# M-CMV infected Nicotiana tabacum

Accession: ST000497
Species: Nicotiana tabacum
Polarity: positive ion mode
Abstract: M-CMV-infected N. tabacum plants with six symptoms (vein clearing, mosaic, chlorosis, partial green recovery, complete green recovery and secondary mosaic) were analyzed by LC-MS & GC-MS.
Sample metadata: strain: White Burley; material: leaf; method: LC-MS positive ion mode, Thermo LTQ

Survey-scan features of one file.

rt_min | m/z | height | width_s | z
0.53 | 292.2 | 8.7e3 | 3 | -
0.53 | 551.2 | 8.4e3 | 3 | -
0.53 | 222.9 | 4.0e4 | 5 | -
0.53 | 445.1 | 3.3e4 | 4 | -
0.53 | 416.1 | 2.9e4 | 5 | -
0.53 | 230.9 | 2.9e4 | 5 | -
0.53 | 737.1 | 2.7e4 | 2 | -
0.53 | 573.9 | 2.5e4 | 7 | -
0.53 | 331.0 | 2.4e4 | 1 | 1
0.53 | 687.0 | 2.3e4 | 7 | -
0.53 | 552.0 | 2.3e4 | 2 | -
0.53 | 417.3 | 2.3e4 | 3 | -
0.53 | 882.6 | 2.2e4 | 2 | -
0.53 | 431.0 | 2.2e4 | 6 | -
0.53 | 629.6 | 2.0e4 | 1 | -
0.53 | 559.3 | 2.0e4 | 2 | -
0.53 | 690.3 | 2.0e4 | 3 | -
0.53 | 601.0 | 1.9e4 | 4 | -
0.53 | 432.2 | 1.9e4 | 5 | -
0.53 | 684.3 | 1.8e4 | 2 | -
0.53 | 473.6 | 1.8e4 | 5 | -
0.53 | 518.0 | 1.7e4 | 4 | -
0.53 | 515.9 | 1.7e4 | 4 | -
0.53 | 560.9 | 1.7e4 | 3 | -
0.53 | 291.1 | 1.7e4 | 2 | -
0.53 | 701.8 | 1.7e4 | 4 | -
0.53 | 504.0 | 1.7e4 | 2 | -
0.53 | 411.6 | 1.5e4 | 6 | -
0.53 | 541.0 | 1.4e4 | 3 | -
0.53 | 615.5 | 1.4e4 | 3 | -
0.53 | 695.9 | 1.3e4 | 4 | -
0.53 | 539.2 | 1.3e4 | 2 | -
0.53 | 632.2 | 1.2e4 | 3 | -
0.53 | 468.9 | 1.2e4 | 5 | -
0.53 | 451.8 | 1.2e4 | 2 | -
0.53 | 437.8 | 1.2e4 | 3 | -
0.53 | 289.0 | 1.2e4 | 7 | -
0.53 | 366.3 | 1.1e4 | 2 | -
0.53 | 274.9 | 1.1e4 | 3 | -
0.53 | 240.9 | 1.1e4 | 5 | -
0.53 | 344.9 | 1.1e4 | 4 | -
0.53 | 625.2 | 1.0e4 | 4 | -
0.53 | 428.2 | 9.5e3 | 3 | -
0.53 | 552.6 | 9.3e3 | 3 | -
0.53 | 612.2 | 9.1e3 | 3 | -
0.53 | 480.0 | 8.7e3 | 4 | -
0.54 | 263.8 | 3.4e4 | 4 | -
0.54 | 531.1 | 2.9e4 | 4 | -
0.54 | 475.6 | 2.2e4 | 4 | -
0.54 | 817.2 | 2.1e4 | 3 | -
0.54 | 302.7 | 2.0e4 | 5 | -
0.54 | 791.8 | 2.0e4 | 2 | -
0.54 | 591.8 | 1.9e4 | 3 | -
0.54 | 482.0 | 1.9e4 | 4 | -
0.54 | 488.0 | 1.9e4 | 5 | -
0.54 | 744.6 | 1.8e4 | 2 | -
0.54 | 516.9 | 1.8e4 | 5 | -
0.54 | 731.3 | 1.7e4 | 5 | -
0.54 | 417.7 | 1.6e4 | 6 | -
0.54 | 545.1 | 1.6e4 | 5 | -
0.54 | 616.9 | 1.5e4 | 5 | -
0.54 | 587.9 | 1.4e4 | 5 | -
0.54 | 957.4 | 1.3e4 | 4 | -
0.54 | 613.2 | 1.3e4 | 6 | -
0.54 | 928.5 | 1.2e4 | 5 | -
0.54 | 489.6 | 1.2e4 | 3 | -
0.54 | 891.6 | 1.1e4 | 4 | -
0.54 | 911.8 | 1.1e4 | 2 | -
0.54 | 506.1 | 1.1e4 | 3 | -
0.54 | 720.6 | 1.0e4 | 4 | -
0.54 | 526.4 | 9.1e3 | 5 | -
0.55 | 192.9 | 3.5e4 | 5 | -
0.55 | 660.8 | 3.3e4 | 2 | -
0.55 | 416.8 | 3.0e4 | 6 | -
0.55 | 401.0 | 2.1e4 | 3 | -
0.55 | 824.1 | 2.1e4 | 4 | -
0.55 | 691.1 | 2.0e4 | 3 | -
0.55 | 532.3 | 2.0e4 | 4 | -
0.55 | 685.9 | 2.0e4 | 4 | -
0.55 | 532.9 | 1.8e4 | 2 | -
0.55 | 566.1 | 1.8e4 | 6 | -
0.55 | 404.2 | 1.8e4 | 6 | -
0.55 | 497.1 | 1.8e4 | 6 | -
0.55 | 785.3 | 1.7e4 | 4 | -
0.55 | 596.4 | 1.6e4 | 3 | -
0.55 | 559.0 | 1.6e4 | 5 | -
0.55 | 437.3 | 1.6e4 | 3 | -
0.55 | 776.3 | 1.3e4 | 2 | -
0.55 | 214.9 | 1.3e4 | 3 | -
0.55 | 561.3 | 1.3e4 | 5 | -
0.55 | 305.5 | 1.3e4 | 2 | -
0.55 | 643.0 | 1.3e4 | 4 | -
0.55 | 595.9 | 1.3e4 | 5 | -
0.55 | 773.0 | 1.2e4 | 3 | -
0.55 | 420.3 | 1.2e4 | 5 | -
0.55 | 968.4 | 1.1e4 | 3 | -
0.55 | 995.8 | 1.0e4 | 3 | -
0.55 | 472.7 | 9.2e3 | 3 | -
0.55 | 885.2 | 9.0e3 | 5 | -
0.55 | 413.6 | 8.7e3 | 3 | -
